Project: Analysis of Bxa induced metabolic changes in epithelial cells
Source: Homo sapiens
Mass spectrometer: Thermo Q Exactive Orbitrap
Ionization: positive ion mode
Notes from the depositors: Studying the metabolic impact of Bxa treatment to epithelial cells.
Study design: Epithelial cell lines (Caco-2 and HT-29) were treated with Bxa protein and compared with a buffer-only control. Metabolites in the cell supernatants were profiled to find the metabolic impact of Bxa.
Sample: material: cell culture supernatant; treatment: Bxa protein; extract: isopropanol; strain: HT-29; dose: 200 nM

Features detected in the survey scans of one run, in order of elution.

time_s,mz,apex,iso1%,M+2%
67,241.011,2.2e4,-,-
67,213.993,2.0e4,-,-
68,223.977,2.1e5,-,-
68,267.019,1.4e5,4,-
68,237.993,8.5e4,-,-
68,286.986,3.4e4,-,-
68,356.049,2.0e4,-,-
69,338.093,2.1e4,-,-
69,487.974,1.1e5,5,-
69,266.001,7.8e4,-,-
69,282.030,2.0e4,-,-
69,286.061,9.5e4,-,-
69,262.986,2.5e4,-,-
69,242.001,2.2e4,-,-
70,349.865,2.9e4,-,-
70,347.867,2.2e4,-,-
70,273.091,2.1e4,26,-
71,519.016,2.6e4,-,-
72,279.019,5.8e4,-,-
73,380.337,2.7e4,27,-
73,239.149,3.5e4,-,-
74,100.076,7.5e4,-,-
74,556.442,5.4e4,-,-
74,571.461,2.8e4,-,-
74,371.163,2.2e4,27,-
75,226.180,5.3e4,-,-
75,203.081,1.3e5,-,-
76,127.039,3.8e4,-,-
76,244.191,5.2e4,-,-
76,310.890,2.1e4,-,-
77,452.395,4.1e4,26,-
77,132.102,7.1e4,-,-
77,424.364,5.8e4,-,-
77,195.123,4.1e4,-,-
78,576.535,3.3e4,43,-
78,548.504,2.3e4,-,-
79,100.076,6.9e4,-,-
79,394.353,3.5e4,-,-
79,203.081,1.2e5,-,-
79,628.500,2.2e4,-,-
80,125.071,2.0e4,-,-
80,92.037,3.9e4,-,-
80,250.960,2.6e4,-,-
80,337.053,2.2e4,22,-
81,614.484,6.9e4,34,-
81,600.469,4.0e4,-,-
81,644.495,3.0e4,-,-
81,203.081,1.3e5,-,-
81,526.432,1.2e5,29,-
81,570.458,8.5e4,-,-
81,483.409,3.7e4,-,-
81,584.474,3.4e4,-,-
81,250.178,3.0e4,13,-
81,658.510,3.8e4,-,-
81,166.097,3.2e4,-,-
81,200.972,3.2e4,-,-
81,209.154,2.6e4,-,-
81,124.897,2.0e4,-,-
82,512.416,6.1e4,-,-
82,702.537,2.3e4,-,-
82,100.076,7.4e4,6,-
82,223.988,7.1e4,-,-
82,399.123,2.5e4,28,-
82,316.321,3.4e4,-,-
82,158.154,2.1e4,-,-
84,203.081,1.2e5,6,-
85,794.724,4.8e4,49,-
85,796.739,4.0e4,48,15
85,792.708,2.0e4,70,-
86,714.619,1.6e5,49,12
86,666.619,8.2e4,46,-
86,688.603,5.4e4,44,-
86,383.331,3.8e4,26,-
86,695.576,2.3e4,56,-
86,668.634,2.2e4,-,-
86,663.572,2.1e4,50,-
86,664.603,2.1e4,46,-
86,297.243,2.0e4,27,-
86,295.227,2.0e4,29,-
86,706.614,2.0e4,50,-
87,367.336,7.0e4,34,-
87,687.571,2.5e4,55,-
87,520.356,2.1e4,32,-
87,758.222,9.7e4,63,42
87,671.577,4.9e4,47,-
87,475.298,2.6e4,28,-
87,492.324,3.6e4,36,-
88,722.609,3.3e4,57,18
88,647.459,1.3e5,47,11
88,73.717,7.7e4,-,-
88,75.609,7.2e4,-,-
88,511.473,6.5e4,27,-
88,528.499,6.0e4,38,-
88,73.718,5.0e4,-,-
88,73.828,3.4e4,-,-
88,75.720,3.3e4,-,-
88,736.543,2.7e4,47,-
88,685.436,2.6e4,50,-
88,73.829,2.3e4,-,-
88,75.721,2.2e4,-,-
89,514.483,2.9e4,41,-
89,72.703,5.9e4,-,-
89,497.457,4.6e4,29,-
89,702.214,2.2e4,50,31
90,75.609,5.7e4,-,-
90,247.169,4.4e4,15,-
90,623.387,3.6e4,43,-
90,628.195,2.1e4,55,35
90,468.390,6.4e4,-,-
91,72.815,6.4e4,-,-
91,643.226,4.0e4,32,-
91,554.176,2.0e4,38,-
91,72.703,1.7e5,-,-
91,70.812,3.3e4,-,-
91,72.704,1.2e5,-,-
91,72.815,6.0e4,-,-
91,70.812,2.2e4,-,-
92,391.285,8.6e4,28,-
92,409.184,2.1e4,-,-
92,660.291,3.5e4,25,-
92,680.348,3.1e4,39,-
92,377.229,6.9e4,20,10
92,393.207,4.2e4,-,-
93,429.373,7.3e4,30,-
93,204.087,2.8e4,-,-
93,473.318,2.7e4,32,-
93,537.192,2.5e4,42,-
93,494.142,2.2e4,-,-
93,659.288,9.0e4,-,-
93,420.332,8.3e4,23,-
93,674.463,2.6e4,48,-
93,652.186,2.3e4,-,-
93,515.135,1.8e5,34,8
93,532.162,9.5e4,32,9
93,584.253,4.7e4,35,-
93,431.095,4.0e4,32,-
93,403.233,2.0e4,-,-
94,788.288,1.1e5,42,13
94,353.121,2.9e4,-,-
94,172.115,5.7e4,-,-
94,462.210,5.2e4,31,-
94,740.277,3.1e4,34,-
94,186.076,2.0e4,-,-
95,395.207,7.1e4,24,-
95,337.144,6.7e4,11,17
95,511.195,5.3e4,32,-
95,668.256,1.8e5,34,8
95,489.211,1.3e5,31,-
95,512.286,1.2e5,31,-
95,467.228,5.9e4,29,-
95,149.023,5.1e4,-,-
95,556.255,4.8e4,37,-
95,279.159,4.4e4,-,-
95,534.270,3.8e4,39,-
95,546.234,3.7e4,29,-
95,531.408,2.0e5,29,5
95,163.075,1.1e5,10,-
95,596.234,4.2e4,33,-
95,542.207,3.7e4,36,-
96,343.154,7.0e4,19,-
96,576.302,2.8e4,-,-
96,353.139,2.7e4,-,-
96,339.290,2.2e4,-,-
96,504.281,1.5e5,24,-
96,321.167,1.4e5,14,9
96,528.223,4.8e4,27,-
96,562.323,4.8e4,30,-
96,583.216,4.0e4,26,-
96,606.291,2.3e4,-,-
96,360.181,2.2e4,-,-
96,514.192,3.9e4,24,-
97,734.277,1.4e5,37,9
97,402.213,9.0e4,21,-
97,518.260,8.5e4,27,-
97,474.234,3.2e4,-,-
97,650.281,2.1e4,-,-
97,425.145,2.7e4,-,-
97,281.102,2.4e4,-,-
97,315.123,2.2e4,-,-
97,385.295,2.1e4,-,-
97,669.205,6.6e4,46,-
97,531.130,6.1e4,36,-
97,149.060,5.3e4,-,-
97,686.266,4.9e4,37,-
97,428.998,3.6e4,-,-
97,270.279,3.5e4,-,-
97,376.176,2.9e4,-,-
97,600.245,2.7e4,-,-
97,494.142,2.2e4,-,-
97,355.285,2.2e4,-,-
98,338.212,6.0e4,-,-
98,297.243,4.1e4,-,-
98,116.053,2.7e4,-,-
98,562.286,2.6e4,-,-
98,548.157,2.0e4,-,-
98,502.265,1.6e5,25,-
98,386.210,4.3e4,-,-
98,295.227,3.8e4,-,-
98,597.219,3.6e4,29,-
98,492.223,3.2e4,-,-
98,485.239,2.2e4,-,-
98,574.265,2.0e4,-,-
98,289.195,3.0e4,-,-
99,452.228,1.2e5,24,-
99,435.201,8.7e4,21,-
99,336.196,7.6e4,24,-
99,324.196,6.5e4,-,-
99,620.365,3.9e4,-,-
99,458.275,3.7e4,-,-
99,507.200,3.6e4,-,-
99,257.129,3.0e4,-,-
99,542.224,2.7e4,-,-
99,351.180,2.4e4,-,-
99,338.111,2.2e4,-,-
99,313.238,5.2e4,-,-
99,330.264,2.8e4,-,-
99,544.218,2.7e4,-,-
99,322.180,1.3e5,22,-
99,354.207,1.0e5,26,-
99,272.186,2.2e4,-,-
100,219.195,1.7e5,13,-
100,478.205,9.4e4,30,-
100,322.186,6.2e4,-,-
100,157.050,5.1e4,-,-
100,236.222,4.4e4,-,-
100,408.223,4.4e4,-,-
100,255.159,4.1e4,-,-
100,157.086,3.6e4,-,-
100,267.196,3.5e4,-,-
100,553.187,3.4e4,42,-
100,294.155,3.1e4,-,-
100,339.192,2.5e4,-,-
100,492.281,2.3e4,-,-
100,340.191,2.1e4,-,-
100,578.318,1.3e5,30,-
100,472.266,1.1e5,21,21
100,455.239,9.7e4,31,-
100,203.091,8.2e4,-,-
100,255.196,4.7e4,-,-
100,550.270,4.7e4,-,-
100,507.222,2.8e4,-,-
100,311.222,2.7e4,-,-
100,296.165,2.4e4,-,-
100,478.265,2.3e4,-,-
100,606.349,2.0e4,-,-
101,650.645,7.9e4,41,-
101,648.630,6.2e4,48,-
101,299.112,5.3e4,-,-
101,460.182,4.9e4,-,-
101,302.196,4.1e4,-,-
101,680.267,4.1e4,33,-
101,253.180,3.6e4,-,-
101,466.265,3.1e4,-,-
101,529.205,2.7e4,-,-
101,416.192,2.4e4,-,-
101,285.170,2.3e4,-,-
101,446.275,2.2e4,-,-
101,283.191,2.2e4,-,-
101,402.249,2.2e4,-,-
101,334.186,1.0e5,17,-
101,371.134,6.5e4,-,-
101,393.116,6.1e4,-,-
101,147.080,4.9e4,-,-
101,622.614,4.8e4,45,-
101,454.265,3.4e4,-,-
101,432.260,3.0e4,-,-
101,452.250,2.5e4,-,-
101,477.221,2.3e4,-,-
101,462.270,2.3e4,-,-
101,227.091,2.0e4,-,-
101,99.044,6.1e4,-,-
101,378.213,5.4e4,-,-
101,98.984,4.4e4,-,-
101,353.123,4.0e4,-,-
101,272.201,3.2e4,-,-
101,285.206,2.8e4,-,-
101,304.212,2.3e4,-,-
101,243.159,2.2e4,-,-
102,271.191,4.1e4,-,-
102,396.223,4.0e4,-,-
102,369.183,3.1e4,-,-
102,470.260,2.5e4,-,-
102,362.181,2.1e4,-,-
102,211.109,6.8e4,-,-
102,362.218,6.2e4,-,-
102,288.181,3.7e4,-,-
102,488.271,3.3e4,-,-
102,325.201,3.0e4,-,-
102,171.102,2.8e4,-,-
102,434.275,2.5e4,-,-
102,508.276,2.2e4,-,-
102,450.234,2.2e4,-,-
102,476.286,2.1e4,-,-
102,288.217,2.0e4,-,-
102,265.104,9.9e4,-,-
102,380.228,7.2e4,-,-
102,418.244,5.2e4,-,-
102,448.255,4.5e4,-,-
102,374.218,4.2e4,-,-
102,306.191,3.7e4,-,-
102,565.190,3.7e4,-,-
102,258.170,3.5e4,-,-
102,376.197,3.5e4,-,-
102,325.274,3.5e4,-,-
102,239.164,3.2e4,-,-
102,301.165,3.1e4,-,-
102,410.239,2.9e4,-,-
102,299.185,2.7e4,-,-
102,525.197,2.2e4,-,-
102,344.243,2.0e4,-,-
102,281.175,2.0e4,-,-
102,278.139,2.0e4,-,-
103,274.084,7.7e4,-,-
103,257.057,6.9e4,-,-
103,560.234,6.9e4,29,-
103,111.080,3.9e4,-,-
103,434.239,3.9e4,-,-
103,404.228,3.0e4,-,-
103,156.138,2.9e4,-,-
103,241.143,2.7e4,-,-
103,269.175,2.6e4,-,-
103,269.211,2.6e4,-,-
103,311.185,2.5e4,-,-
103,194.081,2.1e4,-,-
103,125.096,2.1e4,-,-
103,318.191,1.5e5,16,-
103,414.234,6.4e4,-,-
103,97.065,6.3e4,-,-
103,113.060,6.2e4,-,-
103,332.171,5.6e4,-,-
103,304.176,4.2e4,-,-
103,390.213,4.2e4,-,-
103,622.344,4.0e4,37,-
103,346.223,3.8e4,-,-
103,426.234,3.7e4,-,-
103,195.138,3.7e4,-,-
103,360.202,3.6e4,-,-
103,360.238,3.1e4,-,-
103,276.144,3.0e4,-,-
103,332.207,2.9e4,-,-
103,213.149,2.6e4,-,-
103,406.208,2.5e4,-,-
103,431.228,2.5e4,-,-
103,315.134,2.4e4,-,-
103,237.149,2.3e4,-,-
103,358.223,2.2e4,-,-
103,290.196,2.2e4,-,-
103,344.207,2.1e4,-,-
103,390.249,2.1e4,-,-
103,229.143,2.0e4,-,-
103,340.197,5.9e4,-,-
103,420.260,4.3e4,-,-
103,404.265,3.0e4,-,-
103,181.122,2.8e4,-,-
103,419.189,2.7e4,-,-
103,346.186,2.6e4,-,-
103,167.107,2.4e4,-,-
103,99.080,2.3e4,-,-
103,316.212,2.3e4,-,-
103,394.244,2.1e4,-,-
103,394.208,2.0e4,-,-
103,641.261,2.0e4,-,-
104,115.075,8.3e4,-,-
104,267.123,6.8e4,-,-
104,309.205,3.4e4,-,-
104,331.175,3.3e4,-,-
104,267.159,2.8e4,-,-
104,262.165,2.8e4,-,-
104,413.230,2.6e4,-,-
104,179.107,2.5e4,-,-
104,330.191,2.4e4,-,-
104,299.149,2.4e4,-,-
104,244.154,2.4e4,-,-
104,302.160,2.3e4,-,-
104,306.155,2.1e4,-,-
104,277.101,2.0e4,-,-
104,368.228,2.0e4,-,-
104,538.520,1.5e5,35,-
104,520.509,4.9e4,31,-
104,320.171,3.2e4,-,-
104,420.223,3.1e4,-,-
104,438.270,2.5e4,-,-
104,540.536,2.3e4,-,-
104,127.075,2.2e4,-,-
104,359.207,7.7e4,19,-
104,444.309,6.8e4,20,-
104,464.250,5.7e4,24,-
104,345.152,4.9e4,-,-
104,364.197,3.3e4,-,-
104,522.291,2.9e4,-,-
104,316.176,2.8e4,-,-
104,299.162,2.6e4,-,-
104,490.208,2.0e4,-,-
105,274.165,1.2e5,13,-
105,366.373,9.0e4,25,-
105,421.233,8.8e4,33,-
105,395.233,7.0e4,-,-
105,352.197,6.7e4,-,-
105,341.196,6.2e4,-,-
105,293.096,5.7e4,-,-
